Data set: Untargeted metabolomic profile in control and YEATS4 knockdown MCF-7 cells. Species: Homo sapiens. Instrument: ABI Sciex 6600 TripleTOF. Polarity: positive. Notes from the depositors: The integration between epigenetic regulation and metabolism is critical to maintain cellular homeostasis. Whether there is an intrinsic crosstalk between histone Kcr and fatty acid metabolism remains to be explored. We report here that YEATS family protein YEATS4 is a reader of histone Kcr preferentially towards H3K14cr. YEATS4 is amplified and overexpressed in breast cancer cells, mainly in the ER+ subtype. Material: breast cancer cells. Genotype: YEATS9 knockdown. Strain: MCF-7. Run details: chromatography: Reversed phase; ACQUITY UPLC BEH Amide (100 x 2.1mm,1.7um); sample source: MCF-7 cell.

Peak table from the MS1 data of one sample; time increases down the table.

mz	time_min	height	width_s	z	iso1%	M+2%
266.107	5.57	1.1e4	4	-	-	-
738.081	5.57	9.0e3	4	1	27	-
604.458	5.57	6.2e3	6	2	46	-
522.450	5.57	5.2e3	6	-	-	-
565.487	5.57	4.3e3	4	-	-	-
427.967	5.57	4.0e3	7	-	-	-
452.102	5.57	3.3e3	4	-	-	-
623.977	5.57	3.1e3	7	-	-	-
700.479	5.57	2.6e3	4	-	-	-
1036.971	5.57	2.2e3	4	-	-	-
826.017	5.58	1.5e4	3	2	63	-
1089.077	5.58	1.5e4	3	1	43	-
697.945	5.58	1.4e4	5	-	-	-
738.950	5.58	1.4e4	6	-	-	-
779.954	5.58	1.4e4	4	1	30	-
879.003	5.58	1.4e4	3	1	30	-
814.039	5.58	1.3e4	4	1	27	-
861.961	5.58	1.3e4	4	1	23	-
1078.960	5.58	1.3e4	4	1	46	-
920.005	5.58	1.3e4	3	2	63	-
1160.965	5.58	1.2e4	3	1	35	28
974.969	5.58	1.2e4	5	1	26	-
539.492	5.58	1.2e4	4	-	-	-
621.500	5.58	1.2e4	4	-	-	-
931.983	5.58	1.2e4	3	1	25	-
626.064	5.58	1.1e4	4	1	20	-
715.489	5.58	1.1e4	4	-	-	-
580.495	5.58	1.1e4	4	2	51	-
703.507	5.58	1.1e4	3	-	-	-
951.011	5.58	1.1e4	4	1	40	-
662.501	5.58	1.1e4	4	2	46	-
961.008	5.58	1.1e4	3	2	64	-
468.967	5.58	1.1e4	4	2	36	-
674.485	5.58	1.1e4	4	2	52	-
773.031	5.58	1.1e4	3	2	70	-
1195.050	5.58	1.0e4	3	1	44	-
1002.012	5.58	1.0e4	3	-	-	-
650.523	5.58	1.0e4	4	2	64	-
656.074	5.58	9.6e3	5	1	27	-
786.996	5.58	9.6e3	5	1	32	-
896.048	5.58	9.5e3	4	-	-	-
785.511	5.58	9.5e3	3	-	-	-
756.490	5.58	9.3e3	4	2	54	-
908.023	5.58	9.2e3	3	2	75	-
704.985	5.58	9.1e3	4	-	-	-
1025.971	5.58	8.7e3	3	2	65	-
708.069	5.58	8.6e3	4	1	30	-
1013.994	5.58	8.5e3	3	2	65	-
592.474	5.58	8.4e3	4	2	38	-
645.464	5.58	8.4e3	5	-	-	-
891.483	5.58	8.0e3	3	2	138	-
686.465	5.58	8.0e3	4	2	56	-
809.474	5.58	7.8e3	4	-	-	-
1171.087	5.58	7.8e3	3	-	-	-
892.963	5.58	7.6e3	6	1	29	-
768.472	5.58	7.5e3	4	2	53	-
879.499	5.58	7.2e3	4	2	58	-
867.521	5.58	7.1e3	3	-	-	-
850.479	5.58	7.0e3	4	-	-	-
1056.978	5.58	7.0e3	5	-	-	-
732.526	5.58	6.9e3	4	2	66	-
978.052	5.58	6.9e3	3	-	-	-
955.948	5.58	6.8e3	4	1	40	-
855.040	5.58	6.8e3	3	2	69	-
1066.976	5.58	6.6e3	3	2	65	-
990.029	5.58	6.4e3	3	2	64	-
1096.001	5.58	6.1e3	3	-	-	-
1107.980	5.58	5.9e3	3	1	42	-
563.455	5.58	5.9e3	6	-	-	-
814.535	5.58	5.8e3	3	2	64	-
949.528	5.58	5.7e3	3	-	-	-
903.463	5.58	5.7e3	4	-	-	-
821.457	5.58	5.7e3	4	2	50	-
790.075	5.58	5.6e3	4	-	-	-
820.089	5.58	5.6e3	4	-	-	-
129.960	5.58	5.5e3	8	-	-	-
1020.913	5.58	5.4e3	5	-	-	-
553.507	5.58	5.3e3	4	-	-	-
862.458	5.58	5.3e3	4	2	55	-
1184.930	5.58	5.3e3	4	1	51	-
739.450	5.58	5.3e3	5	2	70	-
944.467	5.58	5.2e3	4	-	-	-
902.095	5.58	5.2e3	3	-	-	-
844.918	5.58	5.0e3	5	2	71	-
439.941	5.58	5.0e3	6	-	-	-
1119.963	5.58	4.9e3	3	-	-	-
635.514	5.58	4.9e3	3	-	-	-
1055.495	5.58	4.7e3	3	2	166	-
1189.988	5.58	4.7e3	3	-	-	-
1148.989	5.58	4.6e3	3	-	-	-
907.018	5.58	4.5e3	4	-	-	-
896.540	5.58	4.4e3	3	-	-	-
481.446	5.58	4.2e3	5	-	-	-
216.030	5.58	4.1e3	7	-	-	-
926.930	5.58	4.0e3	5	-	-	-
594.510	5.58	4.0e3	3	-	-	-
915.446	5.58	4.0e3	4	2	96	-
380.044	5.58	3.9e3	6	-	-	-
284.983	5.58	3.9e3	5	-	-	-
952.986	5.58	3.9e3	5	-	-	-
751.427	5.58	3.9e3	4	2	107	-
1131.944	5.58	3.8e3	3	-	-	-
1034.996	5.58	3.8e3	5	-	-	-
967.928	5.58	3.8e3	4	-	-	-
833.436	5.58	3.7e3	4	-	-	-
956.444	5.58	3.7e3	4	2	75	-
534.435	5.58	3.6e3	3	-	-	-
1061.926	5.58	3.4e3	3	-	-	-
1036.094	5.58	3.4e3	3	-	-	-
954.092	5.58	3.4e3	3	-	-	-
597.535	5.58	3.4e3	4	-	-	-
509.011	5.58	3.2e3	6	-	-	-
353.018	5.58	3.1e3	5	-	-	-
268.189	5.58	3.0e3	4	-	-	-
669.423	5.58	3.0e3	5	2	117	-
556.532	5.58	2.8e3	3	-	-	-
770.504	5.58	2.6e3	3	-	-	-
628.418	5.58	2.4e3	6	-	-	-
869.998	5.58	2.3e3	7	-	-	-
589.448	5.58	2.1e3	4	-	-	-
614.983	5.58	2.0e3	6	-	-	-
615.938	5.59	1.4e4	5	1	15	-
820.955	5.59	1.4e4	4	1	20	-
533.930	5.59	1.3e4	3	-	-	-
810.954	5.59	1.2e4	6	1	22	-
656.943	5.59	1.2e4	5	2	41	-
902.965	5.59	1.2e4	3	1	24	-
391.009	5.59	1.2e4	6	-	-	-
743.000	5.59	1.1e4	5	-	-	-
943.967	5.59	1.1e4	3	1	26	-
791.933	5.59	9.8e3	5	-	-	-
551.474	5.59	8.9e3	5	2	44	-
709.926	5.59	8.9e3	4	1	46	-
873.940	5.59	8.9e3	3	1	33	-
727.469	5.59	8.2e3	5	-	-	-
684.954	5.59	8.2e3	6	-	-	-
627.918	5.59	7.9e3	4	-	-	-
984.971	5.59	7.8e3	4	2	76	-
938.906	5.59	5.8e3	5	-	-	-
766.962	5.59	5.6e3	6	-	-	-
825.008	5.59	5.6e3	5	-	-	-
780.454	5.59	5.3e3	4	2	82	-
616.439	5.59	5.1e3	6	2	42	-
1008.932	5.59	5.0e3	4	-	-	-
498.486	5.59	5.0e3	4	2	47	-
997.451	5.59	4.9e3	3	2	105	-
575.435	5.59	4.6e3	6	-	-	-
1102.924	5.59	4.4e3	4	-	-	-
1049.937	5.59	4.4e3	3	-	-	-
1090.938	5.59	4.4e3	3	-	-	-
1080.938	5.59	4.4e3	5	-	-	-
698.446	5.59	4.2e3	7	-	-	-
582.526	5.59	3.8e3	3	-	-	-
1038.460	5.59	3.7e3	3	-	-	-
874.444	5.59	3.7e3	4	2	80	-
524.484	5.59	3.6e3	4	-	-	-
998.933	5.59	3.3e3	6	-	-	-
1079.458	5.59	3.2e3	3	2	182	-
930.977	5.59	3.1e3	3	-	-	-
1066.107	5.59	3.1e3	3	-	-	-
493.427	5.59	2.7e3	6	-	-	-
618.472	5.59	2.6e3	4	-	-	-
897.906	5.59	2.5e3	4	-	-	-
495.459	5.59	2.5e3	5	-	-	-
540.972	5.60	1.5e4	6	1	18	-
622.978	5.60	1.5e4	6	-	-	-
574.935	5.60	1.4e4	5	-	-	-
728.947	5.60	1.4e4	6	1	19	-
602.947	5.60	1.2e4	6	-	-	-
492.931	5.60	1.2e4	6	-	-	-
376.957	5.60	1.2e4	7	-	-	-
646.939	5.60	1.1e4	6	-	-	-
627.924	5.60	9.0e3	6	-	-	-
545.915	5.60	8.1e3	6	-	-	-
542.948	5.60	5.6e3	6	-	-	-
856.901	5.60	5.5e3	6	-	-	-
976.948	5.60	5.0e3	6	-	-	-
680.902	5.60	5.0e3	5	-	-	-
792.925	5.60	4.8e3	4	-	-	-
885.921	5.60	4.7e3	5	2	63	-
894.939	5.60	4.6e3	6	-	-	-
698.939	5.60	4.4e3	5	-	-	-
451.925	5.60	4.4e3	6	-	-	-
598.897	5.60	4.4e3	6	-	-	-
790.926	5.60	4.2e3	5	-	-	-
803.916	5.60	4.2e3	5	-	-	-
762.913	5.60	4.1e3	5	-	-	-
721.908	5.60	3.9e3	5	-	-	-
1058.954	5.60	3.8e3	4	-	-	-
792.434	5.60	3.8e3	4	-	-	-
916.924	5.60	3.7e3	6	-	-	-
870.981	5.60	3.6e3	6	-	-	-
706.964	5.60	3.2e3	6	-	-	-
710.426	5.60	3.2e3	5	2	126	-
130.961	5.60	3.1e3	8	-	-	-
166.090	5.60	2.9e3	3	-	-	-
753.463	5.60	2.9e3	4	-	-	-
1044.872	5.60	2.7e3	5	-	-	-
202.977	5.60	2.6e3	6	-	-	-
504.908	5.61	1.4e4	6	-	-	-
438.934	5.61	1.4e4	6	-	-	-
520.940	5.61	1.4e4	7	-	-	-
344.999	5.61	7.5e3	9	-	-	-
62.983	5.61	7.3e3	8	-	-	-
564.932	5.61	6.4e3	6	-	-	-
692.885	5.61	6.1e3	6	-	-	-
624.956	5.61	6.1e3	6	-	-	-
610.879	5.61	5.2e3	5	-	-	-
774.893	5.61	5.2e3	6	-	-	-
730.927	5.61	5.1e3	6	-	-	-
834.919	5.61	4.9e3	6	-	-	-
219.080	5.61	4.8e3	3	-	-	-
482.926	5.61	4.7e3	8	-	-	-
463.904	5.61	4.7e3	6	-	-	-
812.934	5.61	4.6e3	6	-	-	-
648.919	5.61	4.5e3	7	-	-	-
626.910	5.61	4.2e3	7	-	-	-
788.971	5.61	4.2e3	6	-	-	-
84.966	5.61	3.7e3	10	-	-	-
733.889	5.61	3.5e3	5	-	-	-
752.913	5.61	3.3e3	6	-	-	-
651.880	5.61	3.3e3	6	-	-	-
708.916	5.61	3.3e3	7	-	-	-
670.902	5.61	2.9e3	7	-	-	-
546.412	5.61	2.6e3	6	-	-	-
816.894	5.61	2.1e3	6	-	-	-
210.964	5.63	1.2e4	8	-	-	-
422.903	5.63	1.1e4	4	-	-	-
356.927	5.63	1.1e4	4	-	-	-
400.918	5.63	8.9e3	3	-	-	-
446.865	5.63	8.8e3	3	-	-	-
173.036	5.63	7.2e3	3	-	-	-
262.991	5.63	5.8e3	12	-	-	-
460.942	5.63	5.4e3	8	-	-	-
544.902	5.63	4.4e3	3	-	-	-
462.897	5.63	4.1e3	2	-	-	-
954.730	5.63	4.0e3	2	-	-	-
528.867	5.63	3.9e3	4	-	-	-
484.904	5.63	3.9e3	3	-	-	-
464.901	5.63	3.4e3	3	-	-	-
566.913	5.63	3.2e3	3	-	-	-
588.894	5.63	3.2e3	3	-	-	-
427.004	5.63	3.2e3	8	-	-	-
378.936	5.63	3.0e3	3	-	-	-
301.153	5.63	3.0e3	13	-	-	-
424.880	5.63	3.0e3	3	-	-	-
279.986	5.63	3.0e3	4	-	-	-
486.887	5.63	2.8e3	4	-	-	-
168.952	5.64	1.1e4	5	-	-	-
318.913	5.64	8.9e3	4	-	-	-
340.895	5.64	6.9e3	4	-	-	-
471.995	5.64	6.9e3	3	-	-	-
402.899	5.64	5.3e3	3	-	-	-
554.002	5.64	4.9e3	2	-	-	-
380.890	5.64	3.6e3	3	-	-	-
659.972	5.64	3.0e3	2	-	-	-
296.930	5.64	2.7e3	4	-	-	-
223.997	5.64	1.8e3	5	-	-	-
180.985	5.64	1.6e3	10	-	-	-
212.944	5.64	1.5e3	4	-	-	-
151.053	5.64	1.4e3	3	-	-	-
242.007	5.65	1.5e4	3	-	-	-
347.976	5.65	9.9e3	4	-	-	-
389.991	5.65	7.8e3	3	-	-	-
413.952	5.65	5.8e3	4	-	-	-
495.957	5.65	5.4e3	3	-	-	-
197.096	5.65	5.1e3	4	-	-	-
415.930	5.65	4.7e3	4	-	-	-
429.983	5.65	4.6e3	3	-	-	-
453.944	5.65	4.4e3	2	-	-	-
141.990	5.65	4.1e3	6	-	-	-
437.913	5.65	4.0e3	3	-	-	-
577.966	5.65	3.8e3	3	-	-	-
160.001	5.65	3.3e3	3	-	-	-
261.053	5.65	2.9e3	3	-	-	-
103.041	5.65	2.8e3	7	-	-	-
511.990	5.65	2.5e3	3	-	-	-
449.028	5.65	2.5e3	3	-	-	-
391.968	5.65	2.4e3	2	-	-	-
283.036	5.65	2.4e3	3	-	-	-
499.916	5.65	2.3e3	3	-	-	-
252.937	5.65	2.2e3	4	-	-	-
688.279	5.65	1.8e3	3	-	-	-
527.002	5.65	1.8e3	2	-	-	-
334.123	5.65	1.5e3	3	-	-	-
583.901	5.65	1.5e3	3	-	-	-
534.934	5.65	1.4e3	3	-	-	-
667.888	5.65	1.4e3	3	-	-	-
628.780	5.66	1.3e4	4	2	63	-
331.945	5.66	1.1e4	3	-	-	-
650.762	5.66	7.2e3	3	2	54	-
678.324	5.66	5.8e3	5	1	36	9
225.976	5.66	5.4e3	3	-	-	-
81.047	5.66	4.2e3	10	-	-	-
692.754	5.66	4.2e3	3	-	-	-
257.018	5.66	4.2e3	3	-	-	-
371.940	5.66	3.8e3	3	-	-	-
428.963	5.66	3.5e3	3	-	-	-
117.069	5.66	3.4e3	4	-	-	-
362.989	5.66	2.9e3	4	-	-	-
710.291	5.66	2.7e3	5	2	66	-
139.102	5.66	2.2e3	5	-	-	-
617.789	5.66	2.0e3	4	-	-	-
477.934	5.66	1.9e3	4	-	-	-
367.022	5.66	1.8e3	4	-	-	-
681.762	5.66	1.7e3	3	2	78	-
278.003	5.66	1.5e3	3	-	-	-
182.098	5.66	1.4e3	3	-	-	-
656.342	5.68	8.7e3	5	1	34	8
76.041	5.68	4.5e3	6	-	-	-
406.148	5.68	2.3e3	4	-	-	-
98.073	5.68	1.7e3	10	-	-	-
436.248	5.69	9.0e3	5	1	24	-
931.430	5.70	6.3e3	4	1	36	-
244.104	5.70	5.4e3	2	-	-	-
488.199	5.70	4.6e3	4	2	53	-
339.141	5.70	2.9e3	5	-	-	-
146.048	5.70	1.9e3	9	-	-	-
953.412	5.70	1.9e3	4	1	56	-
725.859	5.70	1.8e3	4	2	64	-
367.159	5.71	6.4e3	5	1	20	-
138.070	5.71	4.5e3	5	-	-	-
385.271	5.71	2.4e3	9	1	30	-
317.682	5.71	1.8e3	6	2	36	-
348.085	5.71	1.4e3	3	-	-	-
160.102	5.71	1.4e3	3	-	-	-
104.110	5.73	5.4e3	12	1	8	-
90.058	5.73	5.3e3	6	-	-	-
180.083	5.73	4.8e3	5	-	-	-
299.128	5.73	3.8e3	6	1	15	-
305.081	5.73	2.2e3	9	-	-	-
179.098	5.73	1.7e3	4	-	-	-
210.024	5.73	1.6e3	4	-	-	-
95.063	5.73	1.6e3	6	-	-	-
197.110	5.74	1.3e4	5	1	10	-
110.075	5.74	9.9e3	7	-	-	-
175.125	5.74	7.6e3	10	-	-	-
188.042	5.74	7.4e3	5	-	-	-
166.058	5.74	6.6e3	6	-	-	-
283.112	5.74	5.0e3	4	-	-	-
371.207	5.74	4.7e3	5	1	20	-
219.093	5.74	3.5e3	3	-	-	-
345.238	5.74	3.2e3	5	1	22	-
261.129	5.74	2.9e3	2	-	-	-
601.360	5.74	1.8e3	9	1	43	-
83.063	5.75	9.9e3	9	-	-	-
288.178	5.75	6.2e3	3	-	-	-
854.054	5.75	4.1e3	4	-	-	-
854.719	5.75	3.7e3	4	-	-	-
869.040	5.75	1.7e3	3	-	-	-
518.281	5.75	1.5e3	3	-	-	-
365.120	5.77	9.7e3	4	-	-	-
497.178	5.77	7.7e3	3	-	-	-
136.066	5.77	6.2e3	7	-	-	-
116.074	5.77	3.5e3	7	-	-	-
440.192	5.77	3.0e3	4	-	-	-
174.093	5.77	3.0e3	9	-	-	-
289.060	5.77	3.0e3	6	1	13	-
486.689	5.77	3.0e3	3	-	-	-
567.700	5.77	2.9e3	3	-	-	-
70.067	5.77	2.6e3	7	-	-	-
735.410	5.77	2.4e3	5	1	47	-
250.996	5.77	2.3e3	4	-	-	-
540.259	5.77	2.1e3	3	-	-	-
418.210	5.77	1.8e3	5	-	-	-
246.118	5.77	1.7e3	3	-	-	-
399.160	5.77	1.6e3	16	-	-	-
927.402	5.77	1.4e3	3	-	-	-
310.188	5.77	1.4e3	8	-	-	-
182.086	5.77	1.4e3	6	-	-	-
219.142	5.78	1.4e4	2	-	-	-
733.329	5.78	8.0e3	3	2	67	-
971.371	5.78	7.2e3	4	-	-	-
263.086	5.78	7.0e3	4	-	-	-
778.331	5.78	6.5e3	3	-	-	-
744.819	5.78	4.3e3	3	-	-	-
800.315	5.78	3.7e3	3	-	-	-
405.214	5.78	3.5e3	3	-	-	-
630.386	5.78	3.4e3	4	2	74	-
256.103	5.78	3.3e3	9	-	-	-
297.129	5.78	3.0e3	3	-	-	-
157.065	5.78	2.7e3	3	-	-	-
150.043	5.78	1.7e3	6	-	-	-
278.087	5.78	1.6e3	7	-	-	-
641.377	5.78	1.5e3	3	-	-	-
206.062	5.78	1.5e3	15	-	-	-
189.130	5.78	1.4e3	7	-	-	-
248.105	5.79	5.0e3	4	-	-	-
284.147	5.79	2.7e3	3	-	-	-
102.058	5.82	1.5e4	20	-	-	-
689.206	5.82	1.5e4	5	1	26	-
1031.341	5.82	1.2e4	4	1	39	-
521.146	5.82	1.1e4	5	1	19	6
337.122	5.82	8.3e3	4	-	-	-
611.196	5.82	7.3e3	4	2	39	-
543.139	5.82	6.8e3	10	1	22	15
524.156	5.82	6.4e3	4	2	40	-
608.187	5.82	5.8e3	3	2	51	-
879.256	5.82	4.6e3	6	1	34	22
375.080	5.82	4.4e3	10	1	18	-
